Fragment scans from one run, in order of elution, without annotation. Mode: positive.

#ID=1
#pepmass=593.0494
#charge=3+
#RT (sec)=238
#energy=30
m/e | RA
--- | ---
184.0732 | 1000
185.0774 | 51
202.1062 | 55
216.1235 | 72
283.0666 | 48
284.6855 | 51
285.1823 | 54
325.7247 | 57
391.7484 | 49
439.3410 | 96
440.3474 | 58
451.3430 | 104
452.3423 | 82
485.2971 | 46
521.3359 | 52
521.6730 | 68
585.3776 | 62
593.0518 | 190

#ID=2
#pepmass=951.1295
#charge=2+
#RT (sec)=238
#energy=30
m/e | RA
--- | ---
166.1589 | 139
184.0732 | 101
202.1069 | 176
302.1973 | 74
385.2693 | 192
467.3521 | 127
658.9442 | 88
759.4966 | 109
759.9954 | 77
801.0248 | 122
951.1310 | 1000
952.6295 | 125
1151.7355 | 89
1434.8955 | 100
1435.9186 | 111
1718.0970 | 129
1719.0920 | 128
1720.1016 | 96

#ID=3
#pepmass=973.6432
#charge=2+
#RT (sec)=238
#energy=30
m/e | RA
--- | ---
166.1589 | 77
184.0728 | 81
184.1695 | 376
202.1075 | 107
385.2687 | 125
640.4152 | 56
680.9596 | 93
681.4642 | 56
781.5112 | 78
782.0130 | 93
822.5494 | 75
823.0571 | 76
823.5594 | 57
973.6424 | 1000
1478.9482 | 82
1762.0454 | 58
1763.1415 | 91
1764.1418 | 65

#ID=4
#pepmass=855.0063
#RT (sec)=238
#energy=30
m/e | RA
--- | ---
123.1167 | 100
166.1589 | 32
184.0732 | 1000
185.0762 | 58
202.1071 | 62
216.1229 | 184
217.1265 | 35
285.1825 | 51
298.2002 | 39

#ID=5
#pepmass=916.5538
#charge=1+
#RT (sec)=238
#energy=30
m/e | RA
--- | ---
184.0731 | 1000

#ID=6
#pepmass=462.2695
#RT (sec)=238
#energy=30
m/e | RA
--- | ---
59.0604 | 527
81.9219 | 463
88.1121 | 1000
302.1912 | 558

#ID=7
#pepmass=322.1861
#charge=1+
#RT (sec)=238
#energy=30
m/e | RA
--- | ---
51.4617 | 1000
57.5722 | 976
97.9778 | 989
279.5116 | 995

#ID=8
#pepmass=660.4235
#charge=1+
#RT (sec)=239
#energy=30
m/e | RA
--- | ---
184.0732 | 1000
660.4213 | 45

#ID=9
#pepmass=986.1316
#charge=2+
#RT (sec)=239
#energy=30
m/e | RA
--- | ---
166.1588 | 420
202.1073 | 355
216.1231 | 452
284.1852 | 193
285.1813 | 239
298.2015 | 311
312.7148 | 182
341.2431 | 240
367.2582 | 147
423.3214 | 220
485.2867 | 182
499.3011 | 158
581.3811 | 148
624.4227 | 138
858.0527 | 148
986.1315 | 1000
987.6330 | 193
1674.0587 | 136

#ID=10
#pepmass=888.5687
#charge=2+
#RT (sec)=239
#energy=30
m/e | RA
--- | ---
166.1597 | 44
184.0519 | 35
184.0731 | 1000
184.1688 | 111
185.0771 | 42
202.1081 | 58
216.1226 | 110
298.2007 | 42
696.9407 | 37
737.9745 | 35
738.4736 | 31
888.5712 | 391
1592.9742 | 30

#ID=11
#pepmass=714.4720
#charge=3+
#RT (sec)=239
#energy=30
m/e | RA
--- | ---
184.0520 | 32
184.0732 | 1000
184.1697 | 61
185.0765 | 35
202.1068 | 72
285.1835 | 32
312.7132 | 34
334.7272 | 49
341.2427 | 37
454.3058 | 69
476.3167 | 38
485.2847 | 34
567.3647 | 38
628.4182 | 34
628.7550 | 42
714.4731 | 542
768.4644 | 32
860.0550 | 39

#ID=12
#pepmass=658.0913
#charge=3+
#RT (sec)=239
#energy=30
m/e | RA
--- | ---
166.1580 | 128
184.0732 | 155
202.1073 | 371
216.1228 | 422
284.1844 | 153
284.6823 | 107
285.1820 | 132
312.7150 | 336
313.2159 | 123
341.2403 | 143
391.7418 | 105
454.3014 | 128
485.2843 | 135
586.3843 | 99
586.7178 | 138
658.0914 | 1000
824.5247 | 101
838.0346 | 103

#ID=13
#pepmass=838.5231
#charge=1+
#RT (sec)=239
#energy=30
m/e | RA
--- | ---
184.0520 | 33
184.0731 | 1000
185.0770 | 43
655.4527 | 62

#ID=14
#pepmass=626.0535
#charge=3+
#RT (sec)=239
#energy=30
m/e | RA
--- | ---
180.6452 | 109
184.0732 | 1000
184.1693 | 144
202.1076 | 234
215.2475 | 97
216.1231 | 194
220.3519 | 94
231.6716 | 96
244.8797 | 90
263.8380 | 97
284.1860 | 116
284.6826 | 140
285.1841 | 192
360.1668 | 168
438.1861 | 89
509.7082 | 104
593.0267 | 133
626.0576 | 386

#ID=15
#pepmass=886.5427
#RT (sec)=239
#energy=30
m/e | RA
--- | ---
184.0732 | 1000
185.0770 | 36

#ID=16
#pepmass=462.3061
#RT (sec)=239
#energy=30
m/e | RA
--- | ---
59.0603 | 359
88.1119 | 1000
97.0641 | 391
123.0802 | 432
123.1159 | 439

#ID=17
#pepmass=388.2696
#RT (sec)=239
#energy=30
m/e | RA
--- | ---
59.0605 | 205
72.7711 | 189
88.1118 | 1000
98.5400 | 180
114.7777 | 223
131.3393 | 184
321.1801 | 205
349.5874 | 204

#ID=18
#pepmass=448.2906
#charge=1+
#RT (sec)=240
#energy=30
m/e | RA
--- | ---
74.0963 | 216
88.1120 | 1000
120.0301 | 167
339.2925 | 274

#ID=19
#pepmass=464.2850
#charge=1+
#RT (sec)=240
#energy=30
m/e | RA
--- | ---
63.7797 | 916
101.0592 | 791
176.9048 | 803
189.0687 | 875
216.3454 | 1000
255.6268 | 894

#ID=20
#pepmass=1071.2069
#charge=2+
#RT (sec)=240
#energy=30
m/e | RA
--- | ---
166.1584 | 259
184.1692 | 328
202.1079 | 78
285.1816 | 124
341.2436 | 152
367.2580 | 64
385.2689 | 69
423.3218 | 108
801.0409 | 110
901.0939 | 81
901.5810 | 71
1021.1566 | 66
1033.7068 | 168
1034.7129 | 268
1035.7185 | 175
1071.2074 | 1000
1675.0648 | 62
1719.1066 | 77

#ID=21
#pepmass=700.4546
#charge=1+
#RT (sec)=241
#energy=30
m/e | RA
--- | ---
86.0962 | 38
184.0731 | 1000
700.4519 | 54

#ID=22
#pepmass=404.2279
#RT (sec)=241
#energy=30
m/e | RA
--- | ---
67.9720 | 299
88.1121 | 1000
97.0647 | 488
249.2146 | 306
287.1653 | 322
300.6811 | 323

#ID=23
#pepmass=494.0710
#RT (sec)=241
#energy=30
m/e | RA
--- | ---
59.0606 | 481
81.0701 | 593
84.0808 | 404
97.0647 | 352
123.1168 | 921
202.1076 | 1000
216.1228 | 842
284.6846 | 453
312.7158 | 406
353.3055 | 689

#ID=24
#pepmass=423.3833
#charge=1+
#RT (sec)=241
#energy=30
m/e | RA
--- | ---
50.9243 | 571
84.0807 | 612
109.1017 | 906
123.1168 | 1000

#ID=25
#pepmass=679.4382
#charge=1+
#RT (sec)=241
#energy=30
m/e | RA
--- | ---
84.0809 | 47
110.9185 | 40
148.0063 | 34
174.8327 | 42
184.0731 | 1000
185.0761 | 95
186.0786 | 50
376.0037 | 43
389.3564 | 40
661.4154 | 40

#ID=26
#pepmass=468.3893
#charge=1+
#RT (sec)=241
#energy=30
m/e | RA
--- | ---
59.0602 | 346
63.0408 | 303
88.1117 | 582
89.0598 | 845
133.0860 | 1000
184.0728 | 408
369.1271 | 343

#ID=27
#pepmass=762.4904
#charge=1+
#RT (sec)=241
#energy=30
m/e | RA
--- | ---
84.0807 | 40
123.1172 | 45
140.1435 | 30
184.0519 | 37
184.0731 | 1000
202.1073 | 34
712.4606 | 38

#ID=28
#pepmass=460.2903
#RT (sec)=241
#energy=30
m/e | RA
--- | ---
88.1119 | 774
115.1188 | 368
119.0853 | 1000
186.9834 | 389
195.1376 | 560
361.2906 | 354

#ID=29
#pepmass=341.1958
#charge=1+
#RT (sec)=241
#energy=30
m/e | RA
--- | ---
57.7124 | 795
65.5210 | 844
93.2147 | 1000
100.7808 | 915
129.9338 | 962
152.3622 | 945
180.3818 | 921

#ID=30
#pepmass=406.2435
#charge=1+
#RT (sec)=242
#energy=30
m/e | RA
--- | ---
58.9194 | 634
59.0602 | 698
88.1051 | 585
88.1119 | 1000
174.9555 | 569
175.0381 | 650
201.1717 | 529
233.2430 | 641
302.0894 | 703

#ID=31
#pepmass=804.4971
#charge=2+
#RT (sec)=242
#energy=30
m/e | RA
--- | ---
159.0656 | 50
166.1588 | 42
184.0732 | 1000
202.1079 | 71
216.1229 | 293
284.6857 | 44
285.1815 | 66
298.2028 | 84
391.7436 | 52
413.7598 | 38
485.2849 | 46
555.3423 | 48
696.9326 | 55
697.4352 | 48
804.5023 | 318
1026.6328 | 81
1309.7899 | 76
1310.7949 | 46

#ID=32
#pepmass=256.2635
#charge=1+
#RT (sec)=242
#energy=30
m/e | RA
--- | ---
77.8959 | 91
112.8566 | 105
158.8029 | 99
230.0747 | 98
256.2625 | 1000

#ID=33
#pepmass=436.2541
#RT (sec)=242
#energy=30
m/e | RA
--- | ---
62.5661 | 716
69.3394 | 693
69.4743 | 677
70.3111 | 736
71.1447 | 671
71.5677 | 646
80.9506 | 572
95.3710 | 646
99.0442 | 1000
119.5062 | 661

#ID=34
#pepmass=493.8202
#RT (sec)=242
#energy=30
m/e | RA
--- | ---
59.0602 | 574
88.1121 | 447
91.9338 | 457
95.0854 | 469
123.1175 | 1000
168.0653 | 355
201.0964 | 353
201.1228 | 372
202.1091 | 741
281.9434 | 420
312.7141 | 613
430.7090 | 370

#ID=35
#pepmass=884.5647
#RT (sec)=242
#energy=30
m/e | RA
--- | ---
184.0732 | 1000
185.0766 | 32
884.5547 | 58

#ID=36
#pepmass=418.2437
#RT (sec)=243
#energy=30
m/e | RA
--- | ---
88.1120 | 1000
99.0443 | 436
102.1280 | 476
145.9260 | 534
193.1215 | 430

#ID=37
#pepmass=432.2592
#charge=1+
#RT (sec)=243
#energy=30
m/e | RA
--- | ---
50.9692 | 306
88.1120 | 1000
97.0648 | 363
119.0856 | 427
151.0042 | 307
163.1912 | 298
184.0738 | 392
254.2282 | 271
322.3796 | 306

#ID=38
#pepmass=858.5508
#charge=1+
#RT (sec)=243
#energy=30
m/e | RA
--- | ---
184.0731 | 1000
185.0776 | 43
858.5446 | 31

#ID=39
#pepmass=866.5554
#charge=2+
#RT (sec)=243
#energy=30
m/e | RA
--- | ---
166.1587 | 123
184.0731 | 344
202.1071 | 170
216.1228 | 430
284.1853 | 86
285.1809 | 103
298.2010 | 114
385.2695 | 111
485.2852 | 82
499.3005 | 92
617.9052 | 82
658.9456 | 80
759.4956 | 106
866.5554 | 1000
1151.7299 | 78
1434.9109 | 102
1548.9382 | 108
1549.9440 | 90

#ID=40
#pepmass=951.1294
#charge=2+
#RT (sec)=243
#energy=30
m/e | RA
--- | ---
166.1588 | 127
184.1693 | 290
202.1073 | 134
285.1815 | 107
385.2694 | 236
617.9072 | 78
658.9440 | 116
659.4464 | 87
668.4455 | 77
759.4966 | 124
759.9968 | 108
800.5347 | 119
801.0361 | 162
951.1293 | 1000
1434.9158 | 139
1435.9159 | 106
1718.1031 | 112
1719.0889 | 141

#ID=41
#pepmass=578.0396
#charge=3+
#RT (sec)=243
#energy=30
m/e | RA
--- | ---
202.1072 | 505
216.1229 | 614
284.1855 | 239
284.6836 | 127
334.7280 | 352
335.2303 | 124
391.7460 | 127
476.3166 | 258
485.2830 | 227
506.6680 | 181
533.3307 | 146
578.0398 | 1000
585.3775 | 177
717.9591 | 229
774.9761 | 221
775.4797 | 153
868.5574 | 149
982.5867 | 159

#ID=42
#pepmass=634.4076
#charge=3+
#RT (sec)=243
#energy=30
m/e | RA
--- | ---
184.0730 | 1000
184.1689 | 85
202.1071 | 111
284.1858 | 58
285.1823 | 60
334.7269 | 103
375.7671 | 144
376.2678 | 52
476.3174 | 162
476.8192 | 117
485.2893 | 80
534.3605 | 93
768.4619 | 54
859.5494 | 103
860.0506 | 122
860.5549 | 65
868.5520 | 111
869.5555 | 73

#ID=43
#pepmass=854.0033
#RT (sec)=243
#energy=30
m/e | RA
--- | ---
184.0732 | 1000
185.0767 | 69

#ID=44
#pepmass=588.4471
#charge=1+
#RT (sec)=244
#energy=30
m/e | RA
--- | ---
84.1355 | 57
88.1119 | 1000
447.3157 | 59

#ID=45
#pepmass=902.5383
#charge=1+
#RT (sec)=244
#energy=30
m/e | RA
--- | ---
166.1595 | 53
184.0731 | 1000
864.5502 | 95
866.5658 | 38

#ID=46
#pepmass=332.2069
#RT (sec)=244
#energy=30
m/e | RA
--- | ---
98.5010 | 285
109.4537 | 241
135.3856 | 249
142.8716 | 261
169.0858 | 308
332.2090 | 1000

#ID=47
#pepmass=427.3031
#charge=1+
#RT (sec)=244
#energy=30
m/e | RA
--- | ---
88.1119 | 633
163.9855 | 550
184.0730 | 625
199.0989 | 585
205.7986 | 566
427.3026 | 1000

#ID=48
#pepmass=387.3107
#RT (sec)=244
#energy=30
m/e | RA
--- | ---
59.0603 | 638
88.1117 | 1000
107.8599 | 504
112.9003 | 489
152.1055 | 544

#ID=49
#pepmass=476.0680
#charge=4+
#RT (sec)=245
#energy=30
m/e | RA
--- | ---
202.1070 | 577
234.1773 | 242
271.6056 | 191
284.6839 | 412
285.1834 | 262
334.7270 | 758
335.2297 | 544
375.7651 | 215
412.2739 | 725
412.6099 | 625
476.0693 | 1000
506.9994 | 205
573.7041 | 418
576.3721 | 610
585.3696 | 390
806.1923 | 209
890.0729 | 238

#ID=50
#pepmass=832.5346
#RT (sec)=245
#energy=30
m/e | RA
--- | ---
184.0732 | 1000
185.0778 | 46

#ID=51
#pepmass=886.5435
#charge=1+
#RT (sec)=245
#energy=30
m/e | RA
--- | ---
184.0732 | 1000
185.0769 | 42

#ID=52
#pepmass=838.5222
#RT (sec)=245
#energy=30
m/e | RA
--- | ---
125.0000 | 30
184.0517 | 31
184.0732 | 1000
779.4446 | 35
838.5243 | 32

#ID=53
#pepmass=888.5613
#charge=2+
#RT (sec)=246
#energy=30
m/e | RA
--- | ---
184.0523 | 42
184.0732 | 1000
185.0768 | 49
216.1238 | 44
356.7424 | 62
888.5677 | 229

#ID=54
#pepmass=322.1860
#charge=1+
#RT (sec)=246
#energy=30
m/e | RA
--- | ---
65.6946 | 784
66.4043 | 897
71.2585 | 816
102.6663 | 1000
121.1967 | 814
212.4523 | 856
291.7284 | 900

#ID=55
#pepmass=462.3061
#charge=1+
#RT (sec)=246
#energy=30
m/e | RA
--- | ---
88.1121 | 1000
99.0438 | 510
102.1272 | 594
116.9199 | 514
120.0978 | 459
184.0732 | 521
379.0490 | 466

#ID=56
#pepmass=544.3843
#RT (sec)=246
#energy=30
m/e | RA
--- | ---
88.1120 | 1000
102.0545 | 785
123.1160 | 417
129.1479 | 411
157.1724 | 394

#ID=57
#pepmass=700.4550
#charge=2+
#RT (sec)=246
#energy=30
m/e | RA
--- | ---
184.0732 | 1000
700.4542 | 168

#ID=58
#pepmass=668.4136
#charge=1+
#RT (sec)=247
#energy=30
m/e | RA
--- | ---
88.1120 | 384
114.9630 | 289
123.1168 | 759
184.0740 | 907
202.1081 | 602
284.1855 | 507
285.1819 | 337
477.3587 | 1000
528.6827 | 293
639.7940 | 273

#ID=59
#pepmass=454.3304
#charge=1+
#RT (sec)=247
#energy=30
m/e | RA
--- | ---
62.0600 | 1000
71.0853 | 360
75.0440 | 639
191.7986 | 323

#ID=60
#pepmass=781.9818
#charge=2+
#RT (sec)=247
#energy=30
m/e | RA
--- | ---
166.1590 | 155
184.0732 | 576
202.1070 | 276
216.1228 | 1000
284.1855 | 133
284.6836 | 144
285.1806 | 203
298.2010 | 279
391.7438 | 190
485.2846 | 191
499.3028 | 181
533.3339 | 214
574.3724 | 145
674.9225 | 151
675.4233 | 164
781.9826 | 797
982.5889 | 168
1265.7572 | 212

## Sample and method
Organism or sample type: Caenorhabditis elegans
Instrument: Thermo Orbitrap ID-X Tribrid
Genotype: osm-8(dr170) mutant
Time: day 1 adult
Material: whole worms (day 1 adults)
Medium: NGM plates with OP50, 51 mM NaCl
Method: positive mode lipidomics, C18
Sample: sample source: C.Elegans tissue
Title: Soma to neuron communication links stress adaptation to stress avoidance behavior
